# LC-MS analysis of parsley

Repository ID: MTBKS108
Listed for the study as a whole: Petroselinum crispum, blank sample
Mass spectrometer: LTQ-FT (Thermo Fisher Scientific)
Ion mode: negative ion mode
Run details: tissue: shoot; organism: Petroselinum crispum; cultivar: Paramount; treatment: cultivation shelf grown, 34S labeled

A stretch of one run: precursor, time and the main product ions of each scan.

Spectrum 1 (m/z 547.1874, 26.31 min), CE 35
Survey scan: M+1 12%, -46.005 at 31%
228.988 / 3
232.195 / 7
323.041 / 6
335.184 / 8
342.097 / 6
343.260 / 6
367.219 / 18
383.254 / 7
391.310 / 3
394.227 / 11
414.379 / 3
424.065 / 8
427.328 / 5
429.215 / 3
447.012 / 9
454.224 / 3
455.450 / 4
460.558 / 13
461.372 / 10
463.168 / 23
465.176 / 8
467.464 / 8
501.301 / 100
503.177 / 10
515.609 / 9
527.285 / 13
529.221 / 33
529.958 / 18

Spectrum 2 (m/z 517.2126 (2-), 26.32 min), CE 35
154.874 / 13
239.285 / 10
275.482 / 14
280.919 / 15
283.128 / 18
293.028 / 9
295.174 / 6
305.103 / 18
319.347 / 22
355.299 / 43
397.397 / 28
417.288 / 15
425.219 / 100
431.443 / 35
433.247 / 23
451.446 / 7
463.489 / 24
471.518 / 57
473.253 / 50
499.452 / 74
508.226 / 57

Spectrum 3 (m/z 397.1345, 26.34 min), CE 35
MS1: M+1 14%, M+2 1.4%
112.934 / 27
128.884 / 8
130.875 / 3
138.832 / 3
156.980 / 20
160.988 / 19
163.067 / 3
175.001 / 53
181.101 / 2
192.083 / 3
203.000 / 4
221.106 / 93
259.300 / 3
261.058 / 6
279.285 / 9
282.153 / 5
291.030 / 5
307.203 / 5
317.104 / 4
321.217 / 3
335.170 / 23
337.215 / 59
342.982 / 2
348.061 / 5
349.042 / 3
351.283 / 11
353.373 / 3
361.094 / 5
379.281 / 100

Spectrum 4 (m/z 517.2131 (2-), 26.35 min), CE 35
187.246 / 4
241.331 / 7
258.244 / 19
295.142 / 9
355.211 / 22
361.475 / 5
372.892 / 28
397.119 / 10
399.074 / 15
415.111 / 8
420.801 / 27
425.151 / 100
429.774 / 9
433.643 / 4
439.252 / 9
441.461 / 9
455.649 / 21
457.245 / 25
471.228 / 61
473.211 / 33
481.159 / 10
487.233 / 24
498.954 / 43

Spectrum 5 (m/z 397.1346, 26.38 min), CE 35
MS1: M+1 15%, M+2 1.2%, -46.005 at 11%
112.955 / 26
114.852 / 3
128.904 / 4
130.907 / 3
148.974 / 2
157.066 / 12
158.991 / 3
160.949 / 13
174.977 / 38
221.141 / 69
234.138 / 4
278.994 / 6
296.140 / 2
307.365 / 3
321.234 / 6
335.246 / 17
337.229 / 61
350.279 / 3
351.232 / 17
353.166 / 6
361.293 / 7
379.222 / 100

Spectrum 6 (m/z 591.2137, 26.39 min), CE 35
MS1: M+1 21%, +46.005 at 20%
295.085 / 100
378.931 / 4
429.293 / 8
476.420 / 3
491.267 / 2
505.203 / 2
560.336 / 4
573.263 / 4

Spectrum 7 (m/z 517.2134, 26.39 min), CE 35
225.041 / 9
295.341 / 100
307.068 / 65
341.275 / 69
379.220 / 23
397.111 / 27
402.267 / 17
417.157 / 40
424.864 / 40
427.142 / 10
432.925 / 20
451.058 / 21
457.401 / 10
469.700 / 4
471.353 / 91
473.171 / 40
487.265 / 9
498.858 / 50
499.730 / 99

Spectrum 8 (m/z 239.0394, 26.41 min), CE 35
76.952 / 3
138.964 / 100

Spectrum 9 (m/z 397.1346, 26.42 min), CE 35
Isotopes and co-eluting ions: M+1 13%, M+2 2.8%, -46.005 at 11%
113.020 / 21
114.929 / 4
128.977 / 8
136.822 / 4
139.116 / 3
149.055 / 4
157.000 / 15
160.967 / 16
174.959 / 28
219.190 / 4
221.120 / 65
261.316 / 3
279.230 / 8
291.152 / 2
294.242 / 4
296.195 / 3
296.979 / 6
312.283 / 3
317.203 / 7
321.099 / 3
335.271 / 17
337.220 / 53
351.153 / 22
353.367 / 3
361.190 / 5
379.150 / 100
380.052 / 4

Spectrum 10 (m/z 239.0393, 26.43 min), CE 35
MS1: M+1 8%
76.954 / 4
138.904 / 100
177.059 / 2

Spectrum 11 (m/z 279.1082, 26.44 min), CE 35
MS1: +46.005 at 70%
84.911 / 7
86.937 / 4
95.106 / 3
99.041 / 7
100.979 / 58
112.949 / 62
114.987 / 3
117.087 / 22
118.995 / 100
124.837 / 8
131.037 / 24
138.934 / 5
142.924 / 48
144.977 / 5
148.862 / 6
160.948 / 21
177.025 / 2
179.067 / 26
181.160 / 2
192.937 / 3
204.914 / 7
217.136 / 3
228.164 / 2
233.012 / 9
235.010 / 15
241.980 / 3
248.778 / 3
261.016 / 74

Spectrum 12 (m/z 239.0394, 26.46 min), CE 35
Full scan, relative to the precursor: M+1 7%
76.963 / 3
138.912 / 100
176.952 / 2

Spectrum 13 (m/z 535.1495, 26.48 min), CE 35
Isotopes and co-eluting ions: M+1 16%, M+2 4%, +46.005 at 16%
171.173 / 13
295.071 / 9
302.116 / 21
303.327 / 17
304.879 / 28
308.320 / 59
311.334 / 16
355.118 / 25
371.427 / 19
372.228 / 16
417.112 / 12
420.132 / 29
429.229 / 35
435.112 / 79
439.368 / 32
449.881 / 35
451.231 / 22
453.367 / 22
462.281 / 37
474.205 / 68
481.168 / 14
483.464 / 32
489.064 / 13
490.382 / 45
491.213 / 16
507.240 / 12
517.328 / 100
518.342 / 46

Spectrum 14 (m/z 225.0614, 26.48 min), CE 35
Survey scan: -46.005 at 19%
86.958 / 3
119.021 / 3
119.959 / 17
122.882 / 6
137.024 / 30
138.970 / 6
152.008 / 100
163.068 / 3
163.944 / 12
178.992 / 91
181.084 / 12
207.089 / 23
208.173 / 6
209.029 / 2

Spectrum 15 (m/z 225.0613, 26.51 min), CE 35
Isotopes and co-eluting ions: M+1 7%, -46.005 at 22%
120.062 / 20
123.078 / 3
137.037 / 38
138.978 / 5
152.077 / 82
153.043 / 2
161.045 / 4
163.115 / 8
164.138 / 6
179.082 / 100
181.086 / 9
205.139 / 2
207.129 / 13
208.151 / 2

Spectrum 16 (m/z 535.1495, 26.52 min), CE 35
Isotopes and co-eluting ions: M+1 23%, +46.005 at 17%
192.076 / 6
251.151 / 14
272.343 / 21
273.218 / 16
301.036 / 8
303.174 / 47
308.071 / 98
309.048 / 14
316.808 / 20
323.298 / 15
365.069 / 15
370.952 / 11
372.143 / 20
372.922 / 8
397.263 / 12
399.033 / 19
401.344 / 36
403.214 / 23
407.305 / 31
431.121 / 19
435.176 / 100
460.385 / 9
489.211 / 31
491.296 / 31
506.250 / 18
506.953 / 15
516.948 / 61

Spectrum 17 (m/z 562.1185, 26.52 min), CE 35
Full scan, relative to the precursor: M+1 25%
207.100 / 3
211.105 / 3
225.053 / 31
261.960 / 2
323.069 / 35
336.203 / 49
378.159 / 4
390.146 / 7
408.293 / 5
419.174 / 3
432.152 / 11
433.176 / 11
450.169 / 25
451.173 / 100
519.290 / 78
526.374 / 2

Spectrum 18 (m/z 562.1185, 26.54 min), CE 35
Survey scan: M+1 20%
207.052 / 4
210.913 / 4
225.092 / 31
323.167 / 38
336.104 / 49
378.163 / 5
390.088 / 9
408.132 / 4
419.220 / 5
432.183 / 15
433.213 / 13
450.253 / 40
451.220 / 98
518.165 / 2
519.186 / 100

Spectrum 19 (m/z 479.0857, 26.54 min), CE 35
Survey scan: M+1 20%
149.018 / 5
233.043 / 5
235.110 / 16
242.992 / 12
255.960 / 5
256.922 / 13
261.066 / 7
269.135 / 7
293.169 / 8
294.205 / 11
297.107 / 4
299.082 / 16
307.931 / 5
328.213 / 4
355.314 / 6
359.312 / 5
361.195 / 6
364.043 / 22
379.310 / 12
388.365 / 14
389.454 / 7
391.365 / 5
395.436 / 7
397.280 / 100
399.333 / 5
421.043 / 11
429.340 / 13
430.189 / 25
431.478 / 23
432.407 / 8
433.197 / 20
434.350 / 6
435.145 / 34
451.297 / 8
460.296 / 45
461.076 / 56

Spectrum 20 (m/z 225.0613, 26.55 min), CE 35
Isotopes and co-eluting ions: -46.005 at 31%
120.024 / 7
122.937 / 2
137.027 / 24
138.880 / 8
151.090 / 2
152.053 / 40
164.035 / 6
179.066 / 100
181.094 / 3
207.051 / 15

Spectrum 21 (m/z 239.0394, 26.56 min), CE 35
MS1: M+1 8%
138.907 / 100
140.011 / 55
178.061 / 5
196.086 / 3

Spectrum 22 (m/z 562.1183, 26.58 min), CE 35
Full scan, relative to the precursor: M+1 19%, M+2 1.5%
207.087 / 4
225.000 / 32
323.070 / 38
336.181 / 48
378.228 / 3
390.149 / 10
408.189 / 6
419.191 / 7
432.182 / 13
433.089 / 15
450.284 / 45
451.151 / 93
519.182 / 100

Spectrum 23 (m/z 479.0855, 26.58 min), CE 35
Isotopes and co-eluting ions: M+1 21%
141.104 / 4
190.980 / 4
212.925 / 6
217.255 / 5
234.063 / 4
234.958 / 24
243.030 / 12
261.017 / 17
293.232 / 4
294.133 / 5
298.148 / 4
299.171 / 13
315.172 / 10
317.109 / 6
337.073 / 5
355.211 / 8
359.208 / 5
369.993 / 8
386.889 / 7
393.977 / 4
395.246 / 13
396.653 / 11
397.323 / 100
398.397 / 5
402.760 / 8
406.362 / 8
417.068 / 5
430.232 / 35
431.118 / 9
433.186 / 16
434.286 / 19
435.293 / 17
451.225 / 6
459.005 / 4
460.052 / 44
461.245 / 39

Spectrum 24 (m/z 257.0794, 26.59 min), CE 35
124.981 / 33
132.087 / 6
139.092 / 36
143.990 / 37
158.991 / 9
166.915 / 38
169.049 / 12
171.107 / 20
176.939 / 63
181.015 / 96
188.205 / 6
195.187 / 100
209.192 / 19
211.054 / 42
213.181 / 86
214.207 / 28
228.086 / 22
229.249 / 21
239.081 / 56

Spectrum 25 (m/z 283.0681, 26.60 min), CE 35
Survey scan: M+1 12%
150.961 / 100

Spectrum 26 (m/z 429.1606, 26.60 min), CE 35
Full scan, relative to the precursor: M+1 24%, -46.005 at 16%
251.180 / 2
264.147 / 2
329.189 / 3
339.180 / 6
341.273 / 2
383.155 / 100
385.361 / 3

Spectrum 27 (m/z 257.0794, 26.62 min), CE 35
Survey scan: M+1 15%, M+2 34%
75.051 / 6
125.072 / 8
150.054 / 21
154.863 / 4
166.909 / 4
168.927 / 8
176.169 / 4
181.131 / 99
209.028 / 45
213.044 / 100
221.064 / 4
224.969 / 5
230.227 / 6
239.188 / 47
243.218 / 3

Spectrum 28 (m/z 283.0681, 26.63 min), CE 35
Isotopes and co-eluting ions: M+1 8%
150.964 / 100

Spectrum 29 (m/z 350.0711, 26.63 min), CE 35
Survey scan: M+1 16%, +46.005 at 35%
112.996 / 7
118.878 / 7
125.009 / 4
126.000 / 42
130.941 / 4
142.877 / 9
144.091 / 2
160.926 / 8
169.962 / 100
178.945 / 35
187.034 / 3
188.171 / 9
304.273 / 4
305.156 / 2
332.257 / 4

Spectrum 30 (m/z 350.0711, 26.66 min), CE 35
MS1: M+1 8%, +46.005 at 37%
112.986 / 9
118.992 / 10
125.872 / 46
142.926 / 7
161.010 / 9
169.919 / 100
178.980 / 42
187.195 / 2
188.043 / 8
304.156 / 3
332.129 / 3

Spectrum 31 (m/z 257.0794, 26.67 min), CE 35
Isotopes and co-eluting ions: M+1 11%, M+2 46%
87.037 / 7
124.927 / 13
136.965 / 4
142.042 / 12
153.157 / 6
165.921 / 20
167.104 / 28
173.136 / 5
176.903 / 5
181.001 / 99
184.146 / 24
185.178 / 21
196.185 / 12
197.182 / 16
198.980 / 33
209.025 / 92
211.148 / 5
213.055 / 53
214.029 / 89
220.965 / 35
226.934 / 26
239.114 / 100
240.925 / 21

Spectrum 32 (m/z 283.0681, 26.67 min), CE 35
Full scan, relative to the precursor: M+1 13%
150.937 / 100

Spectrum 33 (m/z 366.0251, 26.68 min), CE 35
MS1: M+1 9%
276.039 / 7
320.060 / 3
321.307 / 9
322.035 / 100

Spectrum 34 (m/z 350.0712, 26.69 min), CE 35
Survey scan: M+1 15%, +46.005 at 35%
112.980 / 9
118.934 / 9
125.949 / 45
130.991 / 4
143.067 / 10
161.017 / 8
169.865 / 100
178.991 / 32
184.132 / 2
187.160 / 3
188.052 / 16
229.848 / 2
296.060 / 2
304.113 / 3
306.149 / 3
332.108 / 5

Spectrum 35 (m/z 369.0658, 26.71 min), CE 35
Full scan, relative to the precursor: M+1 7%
207.042 / 2
249.155 / 20
285.052 / 100

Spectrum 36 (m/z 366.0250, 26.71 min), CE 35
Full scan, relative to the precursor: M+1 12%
276.133 / 8
294.180 / 2
320.102 / 2
321.311 / 10
322.135 / 100

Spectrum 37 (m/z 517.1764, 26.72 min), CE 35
184.052 / 5
243.918 / 3
266.186 / 3
316.757 / 4
354.220 / 3
377.214 / 5
388.349 / 6
397.344 / 2
417.175 / 12
426.031 / 4
427.442 / 3
429.396 / 3
430.206 / 3
455.679 / 2
471.332 / 100
473.203 / 22
497.395 / 4
499.092 / 10
508.241 / 6

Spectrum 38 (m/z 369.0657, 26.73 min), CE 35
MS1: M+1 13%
206.117 / 3
249.038 / 19
285.052 / 100

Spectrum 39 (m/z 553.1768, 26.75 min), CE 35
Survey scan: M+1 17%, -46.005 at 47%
173.066 / 26
227.111 / 9
239.304 / 18
242.965 / 12
288.923 / 9
333.068 / 9
334.311 / 12
347.187 / 10
351.160 / 17
360.441 / 8
386.274 / 11
391.367 / 55
393.209 / 14
405.384 / 27
415.215 / 21
418.270 / 21
434.024 / 68
436.146 / 100
438.331 / 28
452.385 / 29
456.951 / 12
465.025 / 16
467.410 / 8
469.264 / 24
475.193 / 8
479.323 / 8
491.345 / 61
493.179 / 31
507.374 / 55
509.307 / 52
517.265 / 9
523.348 / 18
526.709 / 30
531.855 / 16
535.284 / 24
544.729 / 42

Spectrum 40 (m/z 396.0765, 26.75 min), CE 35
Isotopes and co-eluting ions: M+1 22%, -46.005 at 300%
99.017 / 5
149.003 / 10
160.846 / 12
172.946 / 8
174.154 / 5
179.183 / 7
190.874 / 9
192.077 / 4
197.078 / 8
211.137 / 4
214.986 / 22
251.133 / 7
263.175 / 24
264.206 / 4
270.996 / 4
273.334 / 9
285.166 / 10
293.018 / 10
307.200 / 5
311.348 / 5
322.935 / 5
334.189 / 9
334.877 / 19
338.088 / 4
347.313 / 6
348.140 / 13
349.312 / 13
350.208 / 22
352.092 / 100
360.290 / 5
361.067 / 6
365.309 / 5
366.261 / 4
373.686 / 13
377.241 / 38
378.216 / 46
